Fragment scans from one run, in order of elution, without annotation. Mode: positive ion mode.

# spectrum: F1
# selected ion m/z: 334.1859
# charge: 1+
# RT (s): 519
#m/z	Intensität
97.1074	46
99.1148	21
101.0159	24
113.1412	27
169.1485	31
171.0784	30
204.0922	27
274.2258	35
316.2808	55
317.2246	100

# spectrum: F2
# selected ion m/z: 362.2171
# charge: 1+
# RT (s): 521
#m/z	Intensität
91.0541	3
119.0857	100
120.0890	57
121.0923	2
136.1124	5
137.1159	3
240.2692	16
241.2726	32
243.2883	4
269.3042	3

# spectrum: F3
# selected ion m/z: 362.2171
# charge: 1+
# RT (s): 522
#m/z	Intensität
99.0932	11
119.0921	100
120.0879	55
121.1314	3
123.0820	4
136.1805	3
157.1076	6
327.2426	4
344.3268	19
345.2265	28

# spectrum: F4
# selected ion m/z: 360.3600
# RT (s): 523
#m/z	Intensität
119.0858	39
120.0892	2
240.2696	14
241.2728	2
242.2851	2
360.3634	100

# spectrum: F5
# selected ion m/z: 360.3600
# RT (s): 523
#m/z	Intensität
119.1316	100
240.9458	6

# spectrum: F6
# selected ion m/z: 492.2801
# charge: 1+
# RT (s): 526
#m/z	Intensität
111.1286	12
113.1052	12
123.0756	21
362.2979	36
432.4411	24
456.4143	15
457.2366	21
473.4731	47
474.4044	100
475.3139	62

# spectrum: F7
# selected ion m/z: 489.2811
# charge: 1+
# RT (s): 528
#m/z	Intensität
359.2795	10
401.2878	18
429.2053	14
431.2345	15
445.3106	11
453.3500	16
454.3578	12
471.1939	100
472.2344	37
480.8306	34

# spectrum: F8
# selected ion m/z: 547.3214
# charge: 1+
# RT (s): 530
#m/z	Intensität
417.2985	11
459.3875	8
487.3400	100
488.3634	30
489.3821	9
501.5290	8
511.4611	9
528.7769	16
529.4796	66
530.4775	32

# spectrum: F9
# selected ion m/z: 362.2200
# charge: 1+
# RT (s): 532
#m/z	Intensität
92.0948	3
119.0769	73
120.0814	52
240.2801	43
241.2816	100
242.3014	27
302.1370	2
327.0533	2
344.2219	7
345.2593	22

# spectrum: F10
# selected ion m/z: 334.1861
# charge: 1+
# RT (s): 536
#m/z	Intensität
97.0825	26
99.0374	16
101.0835	26
113.0673	23
149.1325	14
157.1037	13
171.0701	22
274.2172	18
316.2587	57
317.2188	100

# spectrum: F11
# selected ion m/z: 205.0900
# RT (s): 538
#m/z	Intensität
109.0895	7
121.0685	14
131.0202	6
147.1428	21
149.0109	100
159.2066	22
161.1817	8
163.1256	21
177.1622	35
187.1302	67

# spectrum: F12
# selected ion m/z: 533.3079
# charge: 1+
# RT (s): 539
#m/z	Intensität
403.2541	18
445.3924	24
471.5763	10
473.2621	27
475.4157	16
487.4402	11
497.4529	11
515.4520	100
516.4462	19
524.8953	25

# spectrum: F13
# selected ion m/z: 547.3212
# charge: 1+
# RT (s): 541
#m/z	Intensität
417.2053	16
459.4457	11
487.3770	77
488.3718	28
489.4065	15
501.4329	6
511.3863	8
512.3189	7
529.3992	100
530.4016	33

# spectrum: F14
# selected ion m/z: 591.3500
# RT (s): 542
#m/z	Intensität
461.2865	22
503.3472	13
529.4654	16
531.3459	31
533.4173	18
545.4319	7
555.3715	13
572.4965	11
573.4795	100
574.3891	46

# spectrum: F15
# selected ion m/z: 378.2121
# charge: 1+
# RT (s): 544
#m/z	Intensität
99.0634	49
101.0807	43
110.9735	28
115.0850	63
141.1735	30
157.1324	27
248.2337	32
359.3644	28
360.3076	100
361.2692	66

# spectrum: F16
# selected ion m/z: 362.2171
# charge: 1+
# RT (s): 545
#m/z	Intensität
97.0630	23
99.0386	27
113.0289	16
119.1085	16
120.1119	13
157.0919	18
241.2726	38
327.3069	15
344.3209	33
345.1664	100

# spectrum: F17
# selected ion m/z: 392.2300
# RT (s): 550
#m/z	Intensität
99.0905	21
113.1181	27
123.0820	18
149.0876	25
157.1169	32
280.1644	24
357.3315	28
373.2705	30
374.2534	100
375.1712	75

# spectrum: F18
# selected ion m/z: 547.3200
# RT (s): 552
#m/z	Intensität
417.3227	12
459.3349	8
485.4508	6
487.2800	100
488.2957	52
489.3635	10
511.4471	6
528.5619	7
529.4036	54
530.3981	26

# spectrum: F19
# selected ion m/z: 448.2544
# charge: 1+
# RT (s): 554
#m/z	Intensität
99.1218	20
115.1034	18
141.1063	30
169.0805	31
290.2079	24
318.2478	38
413.3111	22
429.4266	26
430.3333	60
431.2330	100

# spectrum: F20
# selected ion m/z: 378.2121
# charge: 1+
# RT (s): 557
#m/z	Intensität
97.0940	57
99.1075	75
101.1382	31
113.1264	31
115.1324	56
123.1360	43
157.0982	55
248.2671	43
360.2868	100
361.1558	73

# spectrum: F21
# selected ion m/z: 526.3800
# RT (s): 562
#m/z	Intensität
104.1070	40
105.1105	12
184.0738	100
185.0773	38
186.0780	25
283.2639	4
297.1265	2
298.1270	3
508.3680	16
526.3779	59

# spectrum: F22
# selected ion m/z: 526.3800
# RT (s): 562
#m/z	Intensität
184.0850	26
185.0298	10
186.0594	5
327.2476	2
506.3961	2
507.4380	52
508.3751	100
509.3690	11
517.7106	1

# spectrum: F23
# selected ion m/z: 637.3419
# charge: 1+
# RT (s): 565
#m/z	Intensität
165.0315	15
229.0994	3
241.0631	8
297.1259	13
353.1885	99
354.1915	6
525.2202	26
581.2821	100
582.2856	10
637.3428	95

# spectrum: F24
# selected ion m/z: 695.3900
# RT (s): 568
#m/z	Intensität
99.0442	1
123.0421	2
251.1236	1
279.1215	1
293.1355	1
353.1886	5
489.0853	1
581.2806	15
637.3421	100
695.3967	48

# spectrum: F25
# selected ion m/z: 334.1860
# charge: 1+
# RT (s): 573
#m/z	Intensität
113.0977	27
149.0300	15
157.1081	18
167.0988	15
169.0688	28
171.2051	36
274.2115	22
299.2113	23
316.1733	88
317.1529	100

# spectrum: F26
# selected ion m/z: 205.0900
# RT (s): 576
#m/z	Intensität
109.1505	5
135.1646	11
145.1158	9
149.0755	100
159.0938	8
161.2030	23
163.1363	29
164.0152	13
177.1553	26
187.2048	47

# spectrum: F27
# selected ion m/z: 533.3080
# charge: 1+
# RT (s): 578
#m/z	Intensität
403.2498	31
459.2620	14
473.2539	23
475.2993	22
487.3320	15
489.3506	15
497.4676	14
515.4315	100
516.2754	24
524.7910	41

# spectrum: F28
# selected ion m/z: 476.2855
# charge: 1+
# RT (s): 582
#m/z	Intensität
283.2599	10
347.1499	8
415.4769	7
417.2675	15
419.3616	11
421.3070	7
441.2604	12
458.5328	18
459.3641	100
460.3291	26

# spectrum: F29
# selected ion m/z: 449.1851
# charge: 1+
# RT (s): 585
#m/z	Intensität
147.0126	9
165.1045	3
196.9980	3
212.8925	2
242.9736	100
361.3034	3
393.1281	5
417.1392	23
430.4096	3
431.3198	13

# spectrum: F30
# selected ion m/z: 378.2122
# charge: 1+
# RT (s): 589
#m/z	Intensität
97.1171	63
99.1212	92
111.0752	62
113.0912	49
115.0051	88
123.0321	52
157.0536	72
318.0785	48
360.2812	94
361.2920	100

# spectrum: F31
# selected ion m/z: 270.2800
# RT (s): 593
#m/z	Intensität
122.9480	8
124.1174	8
138.1337	7
210.1720	11
211.1625	8
224.2432	14
234.2515	27
235.2502	7
252.1875	100
253.2324	33

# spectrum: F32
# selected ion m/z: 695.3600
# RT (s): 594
#m/z	Intensität
365.0807	23
565.2499	49
607.5599	28
621.4589	23
635.3727	50
637.4969	43
665.5104	22
676.6527	24
677.5280	100
678.5094	32

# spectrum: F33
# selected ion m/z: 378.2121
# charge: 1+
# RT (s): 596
#m/z	Intensität
97.1157	59
99.1155	77
111.0686	42
113.0953	34
123.0290	36
141.1656	43
157.1667	44
248.2276	49
360.3604	100
361.1876	96

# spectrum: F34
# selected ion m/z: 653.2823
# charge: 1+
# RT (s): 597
#m/z	Intensität
329.1005	3
369.1958	15
385.1395	2
447.1877	4
541.1934	12
597.2821	100
597.9225	2

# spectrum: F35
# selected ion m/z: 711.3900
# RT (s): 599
#m/z	Intensität
123.0418	3
181.0845	2
195.0991	2
251.1261	2
369.1830	100
447.1702	30
597.2728	3
621.3140	5
653.3384	11
711.3999	4

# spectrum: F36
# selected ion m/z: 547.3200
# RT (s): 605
#m/z	Intensität
417.2072	16
459.2864	12
485.4473	10
487.3901	15
489.4090	11
511.4055	12
512.3729	10
528.7025	18
529.4695	100
530.4576	36

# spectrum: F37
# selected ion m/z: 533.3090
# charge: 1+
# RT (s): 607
#m/z	Intensität
403.1532	33
445.4389	17
473.2066	34
475.3667	19
497.3098	11
498.3793	13
514.6979	24
515.4579	100
516.3456	24
524.8358	34

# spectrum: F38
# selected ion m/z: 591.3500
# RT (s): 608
#m/z	Intensität
461.2952	29
503.3988	11
529.4531	10
531.3165	29
533.3938	25
545.4583	10
555.4273	11
572.6196	19
573.4501	100
574.4007	58

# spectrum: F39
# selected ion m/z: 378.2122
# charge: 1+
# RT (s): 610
#m/z	Intensität
97.0700	35
99.0925	50
101.1225	32
113.1188	36
115.0539	58
122.9560	40
248.1792	33
343.2711	26
360.2941	100
361.2873	64

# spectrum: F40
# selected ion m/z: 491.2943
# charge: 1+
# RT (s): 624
#m/z	Intensität
123.0985	19
157.1361	13
362.2674	42
432.4166	22
456.6568	23
457.3886	25
473.3503	41
474.3990	100
475.3364	58
483.2926	12

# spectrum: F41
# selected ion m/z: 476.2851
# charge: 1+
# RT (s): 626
#m/z	Intensität
123.1239	5
347.3561	5
389.3663	8
417.3147	15
419.3371	12
421.3077	5
431.3153	7
441.4461	9
459.2673	100
460.2859	22

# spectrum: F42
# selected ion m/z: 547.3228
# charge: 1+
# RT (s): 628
#m/z	Intensität
417.3761	17
459.4299	9
471.4835	8
487.4163	14
489.4666	16
511.3366	12
512.4474	13
528.5309	13
529.4365	100
530.4715	36

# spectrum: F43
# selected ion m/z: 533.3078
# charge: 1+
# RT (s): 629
#m/z	Intensität
403.1724	26
445.3742	14
473.2937	29
475.4160	16
489.2827	15
497.5619	12
498.4630	11
515.4631	100
516.3640	31
524.8762	39

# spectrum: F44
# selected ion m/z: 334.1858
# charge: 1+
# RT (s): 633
#m/z	Intensität
97.0610	39
101.0935	33
113.1089	20
115.0798	32
123.1155	31
157.1157	29
167.1303	22
169.1697	29
316.2317	76
317.1346	100

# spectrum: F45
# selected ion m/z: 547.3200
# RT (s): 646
#m/z	Intensität
237.1565	9
417.2840	17
459.3694	9
487.3495	24
489.4171	15
511.2510	11
512.3594	8
528.3903	13
529.4199	100
530.3747	34

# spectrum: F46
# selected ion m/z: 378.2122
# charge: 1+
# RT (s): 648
#m/z	Intensität
99.0134	51
113.1187	44
123.1640	33
141.1789	28
157.1178	40
248.2133	39
318.0733	31
342.3138	28
360.3322	81
361.2321	100

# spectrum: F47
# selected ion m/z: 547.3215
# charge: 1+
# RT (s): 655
#m/z	Intensität
237.2467	7
311.3294	7
417.3291	20
459.4111	11
487.1994	16
489.2614	9
512.3871	8
529.2756	100
530.4233	46
538.2913	8

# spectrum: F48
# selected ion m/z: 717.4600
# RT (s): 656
#m/z	Intensität
191.1376	11
325.3351	1
410.1941	4
508.3317	2
532.2141	8
588.2382	4
644.3501	33
699.5276	14
700.4807	100

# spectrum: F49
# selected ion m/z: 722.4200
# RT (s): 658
#m/z	Intensität
213.1709	4
532.3314	100
533.4029	3
591.5388	1
592.4982	2
664.4374	1
687.3612	1
703.8003	1
704.5902	3
705.6004	13

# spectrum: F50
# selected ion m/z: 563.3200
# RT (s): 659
#m/z	Intensität
433.3914	30
449.4987	10
475.4131	13
501.4485	11
503.3546	35
505.3518	22
527.6277	13
544.7213	32
545.4851	100
546.3868	26

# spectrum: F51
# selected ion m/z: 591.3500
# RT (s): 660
#m/z	Intensität
403.3043	11
461.3749	30
503.4529	14
531.3267	25
533.3737	17
545.4011	9
556.3512	9
572.7755	28
573.5148	100
574.5320	51

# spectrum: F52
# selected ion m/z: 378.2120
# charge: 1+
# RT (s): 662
#m/z	Intensität
99.1122	54
111.1421	30
113.0685	35
115.1092	49
123.1625	38
141.0681	26
157.1524	37
248.1853	38
360.2834	100
361.1649	61

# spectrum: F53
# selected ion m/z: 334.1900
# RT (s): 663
#m/z	Intensität
97.1145	15
101.1334	18
113.0900	11
149.1627	13
157.1167	10
171.2198	12
274.3015	10
299.3016	24
316.2193	27
317.3172	100

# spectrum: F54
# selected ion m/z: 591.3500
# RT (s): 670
#m/z	Intensität
347.0450	9
461.3147	26
503.4320	15
531.3752	31
533.3057	21
547.2523	9
556.3464	12
572.7139	29
573.4906	100
574.4175	51

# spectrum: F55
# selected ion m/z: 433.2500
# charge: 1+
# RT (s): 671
#m/z	Intensität
303.1942	7
312.3398	10
345.2351	12
373.2445	17
375.3571	10
387.3443	9
389.2794	10
397.2957	11
415.2474	100
416.2286	61

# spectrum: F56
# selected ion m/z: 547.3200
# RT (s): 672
#m/z	Intensität
311.2903	8
417.2802	19
459.4005	14
487.3117	23
489.4540	17
501.5169	8
511.4442	12
528.5333	12
529.4340	100
530.3979	54

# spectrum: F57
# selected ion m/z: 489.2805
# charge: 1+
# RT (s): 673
#m/z	Intensität
377.1811	17
401.3226	12
429.2241	23
431.3281	13
445.4176	15
454.1656	17
470.4293	15
471.3980	100
472.3246	43
480.8996	20

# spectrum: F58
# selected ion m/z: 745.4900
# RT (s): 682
#m/z	Intensität
123.0419	5
137.0569	3
163.1125	8
181.0848	4
184.0738	36
195.0990	5
219.1747	100
237.1076	2
253.1425	4
255.1200	4

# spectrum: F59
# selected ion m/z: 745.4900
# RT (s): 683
#m/z	Intensität
203.1458	6
219.1842	100
560.3199	2
615.4579	4
671.5879	2
672.5255	8
685.5889	4
727.0154	5
727.8785	12
728.5740	24

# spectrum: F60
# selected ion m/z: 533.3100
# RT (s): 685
#m/z	Intensität
403.2097	17
445.3198	18
473.3992	35
475.4154	18
497.3480	18
514.5502	15
515.4056	100
516.3428	40
521.8959	14
524.9025	53

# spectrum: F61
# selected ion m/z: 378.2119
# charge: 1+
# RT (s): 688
#m/z	Intensität
97.0487	53
101.1188	35
111.1076	30
113.1394	38
115.1161	36
141.0786	30
157.1326	44
248.1943	40
360.2970	100
361.2315	58

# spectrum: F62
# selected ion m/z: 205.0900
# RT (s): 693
#m/z	Intensität
97.1036	5
121.1270	6
123.1283	4
147.0639	16
149.0635	100
159.1539	16
161.1024	30
162.0928	4
177.2026	19
187.1232	74

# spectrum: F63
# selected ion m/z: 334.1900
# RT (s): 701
#m/z	Intensität
97.0607	29
109.1477	20
115.1562	31
149.0931	24
157.1047	29
169.1136	35
171.0841	33
299.2697	23
316.2371	76
317.2127	100

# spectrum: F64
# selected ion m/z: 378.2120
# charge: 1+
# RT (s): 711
#m/z	Intensität
97.0968	57
99.0951	54
111.1024	30
113.0616	51
115.0903	43
141.1482	27
157.1354	27
317.8837	38
360.2622	100
361.2391	80

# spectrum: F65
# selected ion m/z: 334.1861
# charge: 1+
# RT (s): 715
#m/z	Intensität
101.1044	23
113.0927	14
115.1420	28
123.1246	12
157.1293	17
171.1765	17
274.2103	16
306.3404	12
316.2509	67
317.2160	100

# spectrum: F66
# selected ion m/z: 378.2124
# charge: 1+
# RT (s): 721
#m/z	Intensität
97.1135	35
99.0104	54
101.0562	27
113.1369	25
141.1425	25
157.0775	29
248.1809	28
359.3903	28
360.2922	100
361.2295	57

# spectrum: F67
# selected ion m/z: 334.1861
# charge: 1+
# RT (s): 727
#m/z	Intensität
99.0903	15
101.0531	16
109.1310	24
149.1656	16
167.0511	25
169.0819	29
171.1710	24
299.2332	21
316.2480	59
317.1779	100

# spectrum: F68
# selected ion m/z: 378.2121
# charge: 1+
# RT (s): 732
#m/z	Intensität
97.1254	63
99.1291	62
111.1469	48
113.0903	57
115.1256	61
141.0685	47
157.0652	53
248.1854	42
360.3625	100
361.2104	84

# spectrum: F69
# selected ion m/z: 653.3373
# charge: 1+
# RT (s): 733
#m/z	Intensität
184.0739	4
281.1306	4
283.1099	8
311.1416	9
337.1934	5
367.2042	9
447.1706	3
541.2122	10
597.2756	55
653.3379	100

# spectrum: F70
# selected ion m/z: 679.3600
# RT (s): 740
#m/z	Intensität
463.5126	9
549.2661	13
551.7216	9
565.4294	11
619.4681	19
620.2519	9
621.4479	100
660.9531	12
661.5846	43
662.5751	51

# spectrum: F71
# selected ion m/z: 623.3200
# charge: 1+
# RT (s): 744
#m/z	Intensität
147.1172	11
148.1206	5
244.9980	11
295.1100	5
377.0922	10
378.0958	9
433.1551	62
434.1581	91
435.1610	12
623.3181	100

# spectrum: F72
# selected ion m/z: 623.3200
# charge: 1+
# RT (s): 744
#m/z	Intensität
336.2562	12
377.1451	11
433.2098	67
434.1968	100
435.1535	16
509.2357	14
510.2352	44
565.3243	15
566.3157	97
567.2746	28

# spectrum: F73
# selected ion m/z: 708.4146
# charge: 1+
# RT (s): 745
#m/z	Intensität
294.0770	5
458.0031	8
578.4630	5
619.6804	6
621.4199	100
622.4167	6
623.3442	8
689.7829	11
690.6790	8
691.4064	5

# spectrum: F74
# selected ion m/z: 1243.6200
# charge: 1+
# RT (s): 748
#m/z	Intensität
272.2116	4
434.1862	2
454.1256	3
509.3459	8
510.3320	2
529.2129	3
566.4459	2
621.4674	61
622.4210	100
623.4242	66

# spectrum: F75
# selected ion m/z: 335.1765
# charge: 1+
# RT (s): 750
#m/z	Intensität
205.0781	6
213.1855	5
215.1567	10
223.1547	23
243.1690	51
271.1956	39
277.1537	8
279.1374	100
281.2234	7
317.3639	9

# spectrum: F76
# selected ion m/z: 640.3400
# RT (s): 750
#m/z	Intensität
387.3804	4
388.2023	7
433.2945	19
434.2461	28
528.3370	5
583.3652	7
584.3616	34
622.2030	7
623.4014	100
624.1783	4

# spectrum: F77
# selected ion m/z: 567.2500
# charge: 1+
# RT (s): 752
#m/z	Intensität
223.0522	18
279.1165	16
280.1172	20
377.0921	50
378.0952	66
454.1265	16
455.1298	15
510.1905	33
511.1921	46
567.2523	100

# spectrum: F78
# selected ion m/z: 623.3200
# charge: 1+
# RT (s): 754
#m/z	Intensität
147.1172	9
148.1204	5
244.9976	9
321.0290	4
377.0919	7
378.0956	7
433.1548	44
434.1578	67
435.1608	12
623.3178	100

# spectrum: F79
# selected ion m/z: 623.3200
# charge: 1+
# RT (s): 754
#m/z	Intensität
272.2389	15
336.2426	15
433.2331	30
434.2207	55
435.2217	11
510.2713	43
511.2547	32
565.3398	12
566.3386	87
567.3151	100

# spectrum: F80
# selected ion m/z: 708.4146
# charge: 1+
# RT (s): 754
#m/z	Intensität
620.6208	42
621.3820	100
622.5847	31
634.1993	21
648.3583	21
648.9614	23
664.3705	19
690.0754	35
690.8209	35
691.4902	23

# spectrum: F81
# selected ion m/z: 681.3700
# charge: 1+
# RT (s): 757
#m/z	Intensität
184.1311	20
500.6727	41
501.7128	20
551.4382	35
621.2333	56
622.4259	56
623.5163	31
663.4315	100
664.4469	29
672.9793	19

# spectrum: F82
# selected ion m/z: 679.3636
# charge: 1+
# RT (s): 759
#m/z	Intensität
184.1309	100
349.2763	14
491.2717	11
521.3723	16
549.3136	20
591.3923	12
621.3690	21
623.4577	17
661.5264	88
662.5457	44

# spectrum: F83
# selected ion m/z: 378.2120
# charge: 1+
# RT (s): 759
#m/z	Intensität
97.0522	37
99.0687	59
101.1200	35
113.1129	37
115.0439	48
248.2605	58
318.2776	35
342.9054	27
360.3228	100
361.1269	71

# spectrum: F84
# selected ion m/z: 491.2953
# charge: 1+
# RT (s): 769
#m/z	Intensität
113.0323	23
123.0964	20
157.1442	13
362.1653	30
432.3702	34
433.4223	17
457.3013	17
473.4023	42
474.3948	100
475.3547	62

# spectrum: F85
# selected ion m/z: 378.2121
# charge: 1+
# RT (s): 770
#m/z	Intensität
99.0454	39
111.0920	27
113.1166	30
115.0707	48
141.0677	31
157.0537	30
248.1742	19
343.3020	34
360.2194	100
361.3101	71

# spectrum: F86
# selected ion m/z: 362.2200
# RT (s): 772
#m/z	Intensität
97.0998	15
99.0204	18
115.1160	8
157.1135	16
215.1480	7
302.2386	9
305.2179	14
306.1638	23
327.0745	15
345.2681	100

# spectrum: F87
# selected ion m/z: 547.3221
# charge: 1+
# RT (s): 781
#m/z	Intensität
135.1141	13
237.2527	58
265.2624	35
417.3280	19
473.4726	20
487.3378	18
489.2509	16
528.5955	22
529.4614	100
530.5070	48

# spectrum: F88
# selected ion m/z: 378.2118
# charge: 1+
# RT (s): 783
#m/z	Intensität
99.0462	62
113.0426	54
115.1215	58
123.1191	41
141.0316	30
157.0938	30
247.9975	47
343.1905	47
360.3285	100
361.2179	77

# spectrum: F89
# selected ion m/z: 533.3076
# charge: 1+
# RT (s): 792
#m/z	Intensität
403.3098	21
445.4543	9
473.2422	35
475.2964	24
487.5458	10
497.3488	15
514.4797	13
515.4045	100
516.3238	25
524.9348	38

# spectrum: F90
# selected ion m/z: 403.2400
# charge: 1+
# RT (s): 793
#m/z	Intensität
123.1231	11
255.2612	13
271.1830	17
329.1469	42
343.2160	33
347.3180	11
357.3924	10
384.4638	22
385.3914	100
386.3396	44

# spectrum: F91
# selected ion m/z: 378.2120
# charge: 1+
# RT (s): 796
#m/z	Intensität
97.1140	40
99.0602	72
101.1385	32
113.0740	41
115.0615	72
123.1063	43
156.9899	35
248.2225	36
360.2822	100
361.2646	59

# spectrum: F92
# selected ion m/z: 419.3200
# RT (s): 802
#m/z	Intensität
123.0802	13
123.1175	7
137.0950	5
141.0730	5
149.0237	100
169.8465	5
269.2329	5
270.8956	5
307.1102	6
401.3051	11

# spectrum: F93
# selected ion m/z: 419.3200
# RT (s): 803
#m/z	Intensität
71.0822	14
85.0684	27
127.1008	90
149.0711	9
261.1807	8
275.0910	100
293.2310	38
363.1620	14
401.2915	55
402.3146	13

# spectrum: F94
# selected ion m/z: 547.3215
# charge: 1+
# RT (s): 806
#m/z	Intensität
219.2405	23
237.2716	95
293.2002	17
311.2607	100
339.3085	39
417.1960	19
487.3872	16
528.7136	18
529.4658	94
530.3875	39

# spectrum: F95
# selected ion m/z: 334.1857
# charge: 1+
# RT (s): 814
#m/z	Intensität
99.0725	20
101.0984	26
111.1217	24
157.0602	12
167.0807	17
169.1812	25
171.0353	21
299.2638	22
316.2312	41
317.1677	100

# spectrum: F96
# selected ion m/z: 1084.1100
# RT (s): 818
#m/z	Intensität
602.1514	52
603.2407	41
947.9326	40
953.6685	41
1023.7098	47
1024.5844	51
1025.5265	50
1040.7384	40
1065.9082	65
1067.3879	100

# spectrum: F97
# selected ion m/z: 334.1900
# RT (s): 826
#m/z	Intensität
99.1188	32
115.1354	26
123.0296	22
149.0810	37
157.1947	33
169.1841	39
171.0940	39
274.2683	36
299.1370	23
317.1588	100

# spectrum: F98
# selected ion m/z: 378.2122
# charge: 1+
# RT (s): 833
#m/z	Intensität
97.0375	53
99.0623	60
113.0336	34
115.1265	56
141.1249	32
157.1284	38
248.1106	69
359.3651	34
360.2716	100
361.2445	68

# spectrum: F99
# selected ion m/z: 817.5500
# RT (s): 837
#m/z	Intensität
219.1674	38
433.3430	30
499.4173	23
613.4422	23
632.4473	31
687.5212	87
757.6553	45
758.8586	25
799.6489	100
800.7874	70

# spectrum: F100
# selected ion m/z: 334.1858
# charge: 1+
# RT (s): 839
#m/z	Intensität
97.1247	26
99.1360	23
101.0676	33
113.1473	19
115.0996	30
149.1529	25
157.1976	31
169.1533	25
316.2353	76
317.2140	100

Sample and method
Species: Homo sapiens
Acquired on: LTQ Orbitrap Velos
Study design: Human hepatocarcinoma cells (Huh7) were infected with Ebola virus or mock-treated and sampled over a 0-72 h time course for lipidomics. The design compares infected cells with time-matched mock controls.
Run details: extract: chloroform/methanol lipid phase (MPLEx); material: hepatocarcinoma cell line cells; time: 48 h; treatment: Ebola virus infection; method: lipidomics LC-MS/MS positive mode, LTQ Orbitrap Velos
Dataset: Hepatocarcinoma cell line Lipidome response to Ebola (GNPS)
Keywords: omics, lipidomics, Ebola
